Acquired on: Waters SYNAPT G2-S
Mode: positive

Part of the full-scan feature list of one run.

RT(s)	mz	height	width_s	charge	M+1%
488	193.130	3.6e2	87	-	-
488	175.131	3.2e2	51	-	-
488	279.187	3.1e2	28	-	-
488	116.972	2.2e2	43	-	-
488	383.182	1.9e2	16	-	-
493	115.963	1.4e3	148	-	-
493	133.063	1.2e3	198	-	-
493	325.196	1.1e3	20	-	-
493	249.181	1.1e3	48	-	-
493	220.109	4.5e2	61	-	-
493	201.070	3.7e2	59	-	-
493	323.180	2.9e2	23	-	-
493	339.212	2.5e2	28	-	-
493	466.292	2.4e2	39	-	-
493	309.163	1.8e2	52	-	-
496	200.199	2.0e3	20	-	-
496	436.341	9.1e2	28	1	35
496	315.192	9.0e2	23	-	-
496	286.308	7.0e2	23	-	-
496	165.990	4.4e2	96	-	-
496	303.191	3.6e2	43	-	-
496	282.217	3.5e2	51	-	-
496	337.318	2.8e2	20	-	-
496	138.101	2.0e2	39	-	-
496	114.091	1.9e2	52	-	-
496	319.228	1.5e2	31	-	-
500	124.964	1.1e3	104	-	-
500	329.204	1.0e3	24	-	-
500	304.298	8.7e2	20	-	-
500	321.200	6.3e2	36	-	-
500	291.192	4.9e2	39	-	-
500	100.510	4.8e2	61	-	-
500	331.206	3.6e2	79	-	-
500	133.974	3.0e2	67	-	-
500	253.139	1.9e2	23	-	-
505	235.166	6.5e2	28	-	-
505	315.173	3.6e2	48	-	-
505	274.166	2.5e2	36	-	-
505	221.112	2.0e2	44	-	-
505	319.216	1.4e2	33	-	-
